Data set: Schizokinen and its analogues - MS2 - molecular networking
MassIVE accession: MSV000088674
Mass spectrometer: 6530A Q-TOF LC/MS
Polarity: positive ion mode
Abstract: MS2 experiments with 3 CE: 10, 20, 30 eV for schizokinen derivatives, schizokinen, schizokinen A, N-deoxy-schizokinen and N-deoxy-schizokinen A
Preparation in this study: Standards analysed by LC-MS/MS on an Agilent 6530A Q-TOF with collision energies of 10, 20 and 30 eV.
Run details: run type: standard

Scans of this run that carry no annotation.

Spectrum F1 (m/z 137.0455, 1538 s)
#mz,RelativeIntensity
137.046,1000
96.078,606
105.052,124

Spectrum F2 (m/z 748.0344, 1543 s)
#mz,RelativeIntensity
693.995,1000
171.143,354
561.968,230
439.991,179
583.961,140
460.012,139
675.977,94
206.991,71
389.463,58
563.971,54

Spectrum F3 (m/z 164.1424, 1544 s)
#mz,RelativeIntensity
164.144,1000
77.004,129

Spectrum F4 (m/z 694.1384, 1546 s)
#mz,RelativeIntensity
600.091,1000
694.144,790
214.032,416
506.057,324
318.009,282
273.205,126
493.665,58

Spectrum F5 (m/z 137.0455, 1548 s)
#mz,RelativeIntensity
137.052,1000
137.106,357
137.226,50

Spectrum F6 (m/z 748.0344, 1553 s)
#mz,RelativeIntensity
693.992,1000
379.018,497
748.029,358
675.967,237
469.944,231
235.126,193
635.975,189
693.788,184
695.652,152
458.986,67
543.944,60
673.362,57
734.368,45

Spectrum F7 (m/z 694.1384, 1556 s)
#mz,RelativeIntensity
600.092,1000
506.057,893
694.148,695
230.032,263
507.055,107
384.405,95
601.193,59

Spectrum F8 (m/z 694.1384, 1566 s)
#mz,RelativeIntensity
600.096,1000
506.052,582
694.128,165
59.051,104

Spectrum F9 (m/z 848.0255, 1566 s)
#mz,RelativeIntensity
675.985,1000
808.005,457
236.953,370
107.962,205
299.922,156
287.986,124
184.962,81
160.184,60

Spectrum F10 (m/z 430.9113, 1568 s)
#mz,RelativeIntensity
64.979,1000
158.962,606
159.044,39

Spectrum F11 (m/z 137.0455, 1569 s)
#mz,RelativeIntensity
137.043,1000
55.058,193

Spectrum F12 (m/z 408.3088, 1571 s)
#mz,RelativeIntensity
85.103,1000
89.055,772
94.030,399
81.015,342
396.901,231
102.002,76
292.145,52

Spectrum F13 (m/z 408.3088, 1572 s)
#mz,RelativeIntensity
89.059,1000
122.055,146
222.907,102
119.987,39

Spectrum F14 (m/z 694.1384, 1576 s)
#mz,RelativeIntensity
600.093,1000
506.050,616
189.122,256
368.023,174
214.034,137
609.455,69
488.066,49
320.982,37

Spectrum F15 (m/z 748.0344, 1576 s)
#mz,RelativeIntensity
693.983,1000
216.951,759
521.951,701
675.963,575
563.949,411
748.032,365
701.450,234
561.985,210
562.046,93
731.417,71
693.096,44
153.984,42

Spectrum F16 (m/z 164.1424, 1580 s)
#mz,RelativeIntensity
164.139,1000
77.006,699
149.119,377
150.333,54

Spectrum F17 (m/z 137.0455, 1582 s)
#mz,RelativeIntensity
137.047,1000
94.064,99
82.058,33

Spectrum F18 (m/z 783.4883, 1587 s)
#mz,RelativeIntensity
71.087,1000
585.501,660
121.046,525
180.997,464
495.258,275
551.331,249
495.333,50

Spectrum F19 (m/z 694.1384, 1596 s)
#mz,RelativeIntensity
600.086,1000
506.055,399
507.054,84

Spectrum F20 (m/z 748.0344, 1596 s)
#mz,RelativeIntensity
693.990,1000
386.225,554
182.042,517
357.952,328
431.939,246
317.930,199
676.971,178
339.943,158
699.992,157
695.014,123
563.959,110
503.968,99
715.411,77
564.037,71
358.027,64
317.980,48

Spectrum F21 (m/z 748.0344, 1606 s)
#mz,RelativeIntensity
693.974,1000
748.034,358
675.971,165
502.268,124
339.163,114

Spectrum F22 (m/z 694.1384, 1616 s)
#mz,RelativeIntensity
506.056,1000
600.088,724
694.133,602
336.963,323
122.013,75

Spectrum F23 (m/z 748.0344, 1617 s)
#mz,RelativeIntensity
748.028,1000
337.935,469
693.972,295
480.008,269
319.926,209
655.949,183
55.052,182
675.981,43

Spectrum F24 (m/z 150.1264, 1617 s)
#mz,RelativeIntensity
150.125,1000
135.102,289
114.090,120

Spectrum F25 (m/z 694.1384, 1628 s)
#mz,RelativeIntensity
600.105,1000
694.143,672
506.040,512
215.047,128
320.958,114
415.001,101
601.901,43
229.043,41
506.319,32

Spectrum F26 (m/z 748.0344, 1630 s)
#mz,RelativeIntensity
246.922,1000
693.979,824
569.345,680
693.789,358
337.939,350
236.950,299
449.947,175
469.952,95
514.277,86
338.009,85
247.042,75
701.442,73
440.000,64
159.112,62
694.980,60
237.013,53

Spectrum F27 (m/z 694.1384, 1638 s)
#mz,RelativeIntensity
694.137,1000
506.057,623
600.096,593
341.167,184
532.571,25

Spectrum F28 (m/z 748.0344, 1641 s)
#mz,RelativeIntensity
693.987,1000
748.045,570
55.053,462
440.014,283
701.450,215
675.943,210
541.950,187
563.956,186
615.352,167
164.958,160

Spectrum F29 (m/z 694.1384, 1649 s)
#mz,RelativeIntensity
694.132,1000
506.057,596
600.111,449
288.056,199
524.050,110
507.057,81
426.040,55

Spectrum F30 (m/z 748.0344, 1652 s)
#mz,RelativeIntensity
693.980,1000
748.027,766
299.947,190
307.968,141
92.024,134

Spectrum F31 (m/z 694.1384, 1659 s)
#mz,RelativeIntensity
506.053,1000
600.096,689
694.139,649
600.189,155
349.040,103
301.073,57
507.049,49

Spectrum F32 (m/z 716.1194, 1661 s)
#mz,RelativeIntensity
107.967,1000
665.016,458
698.371,88

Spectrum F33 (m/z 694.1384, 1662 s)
#mz,RelativeIntensity
600.099,1000
694.136,718
506.051,307
213.051,187
382.190,122
488.036,70
294.002,43
601.091,37

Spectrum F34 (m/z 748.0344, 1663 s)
#mz,RelativeIntensity
139.984,1000
748.041,850
369.933,509
673.701,419
693.989,318
718.012,212
675.961,197
521.637,102
690.737,50

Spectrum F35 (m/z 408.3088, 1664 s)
#mz,RelativeIntensity
81.019,1000
108.044,468
95.084,317
266.167,291
133.085,127
164.140,87
250.163,71

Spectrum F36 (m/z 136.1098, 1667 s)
#mz,RelativeIntensity
136.113,1000
55.052,109
120.075,17

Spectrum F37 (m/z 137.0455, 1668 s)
#mz,RelativeIntensity
137.046,1000
77.036,350
95.514,31

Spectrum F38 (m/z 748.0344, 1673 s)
#mz,RelativeIntensity
693.994,1000
460.975,129
563.948,92
368.966,87
451.366,75
328.968,67
599.048,59
615.997,54
675.967,53
93.860,41
584.948,39

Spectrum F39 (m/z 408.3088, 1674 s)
#mz,RelativeIntensity
81.016,1000
89.061,318
250.166,248
187.196,48

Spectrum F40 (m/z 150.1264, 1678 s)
#mz,RelativeIntensity
150.129,1000
121.089,122
111.901,45
96.958,45
135.105,34
